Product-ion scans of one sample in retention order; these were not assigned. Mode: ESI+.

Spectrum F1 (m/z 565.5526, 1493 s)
mz,intensity
266.2574,4
282.2961,54
283.2911,100
284.3029,53

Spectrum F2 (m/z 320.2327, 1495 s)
mz,intensity
303.2669,100

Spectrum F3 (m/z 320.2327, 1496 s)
mz,intensity
193.1317,12
194.1648,10
250.2014,11
262.2364,11
263.2936,27
264.1896,11
275.9751,9
282.2823,9
284.3089,11
292.2229,16
301.2625,23
302.1619,100
303.2386,55
310.9186,9

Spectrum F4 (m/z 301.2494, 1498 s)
mz,intensity
161.1179,4
170.1234,1
301.2517,100

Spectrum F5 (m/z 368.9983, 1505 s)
mz,intensity
106.0957,14
181.0565,11
281.2779,22
294.2907,9
295.2786,14
298.2797,10
309.2872,25
313.3062,15
327.3196,14
333.3835,22
334.3780,10
350.3922,43
351.3187,100
352.2581,26

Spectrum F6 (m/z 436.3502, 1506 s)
mz,intensity
124.8931,45
154.0549,38
155.0624,14
171.0942,82
172.1235,26
184.0317,80
295.1695,14
338.2977,18
348.3084,8
376.2908,12
380.1870,8
400.4748,9
418.4110,100
419.3849,93

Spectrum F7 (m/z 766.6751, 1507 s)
mz,intensity
184.0727,100
281.9642,7
318.8647,5
319.8007,5
412.4826,5
458.0559,7
551.4555,5
578.8870,6
625.5172,7
668.4713,30
707.5006,8

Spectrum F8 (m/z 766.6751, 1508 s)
mz,intensity
184.0412,31
485.2290,48
625.6934,30
626.9172,22
668.6403,66
669.6223,68
681.4582,16
706.8083,19
707.6661,37
708.6252,23
722.8767,20
736.9564,19
748.6197,77
749.6637,100

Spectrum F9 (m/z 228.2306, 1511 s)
mz,intensity
88.0843,19
102.0160,21
115.9878,12
128.0928,14
158.1037,6
166.2046,5
167.9835,6
170.1103,10
186.1414,12
191.1763,6
192.2295,30
193.2147,30
210.1489,100
211.1347,69

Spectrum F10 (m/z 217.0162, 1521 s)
mz,intensity
111.0687,15
129.0825,12
136.9456,7
147.1523,14
155.0700,95
157.1228,100
158.0950,7
161.1618,18
173.1035,73
175.1101,30
176.0265,5
189.1823,9
199.0810,85
200.0764,9

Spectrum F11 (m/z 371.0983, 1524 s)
mz,intensity
106.0858,8
116.9675,19
149.0445,6
195.0356,78
266.9982,97
268.9490,7
281.0503,16
285.0088,100
299.0602,6
310.3091,39
335.2005,13
339.0369,4
354.3345,7
355.0686,64

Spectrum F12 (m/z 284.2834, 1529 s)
mz,intensity
164.0954,3
199.1515,3
227.1659,4
247.2324,3
248.2211,62
249.2076,14
266.2249,100
267.2085,26

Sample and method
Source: Homo sapiens
Mass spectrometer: LTQ Orbitrap Velos
Study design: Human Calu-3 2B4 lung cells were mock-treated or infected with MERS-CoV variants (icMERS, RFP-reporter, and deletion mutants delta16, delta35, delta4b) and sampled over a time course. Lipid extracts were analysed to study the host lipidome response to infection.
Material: Calu-3 2B4 cells
Time: 7 hours
Treatment: mock infection
Method: lipidomics, positive mode
Dataset: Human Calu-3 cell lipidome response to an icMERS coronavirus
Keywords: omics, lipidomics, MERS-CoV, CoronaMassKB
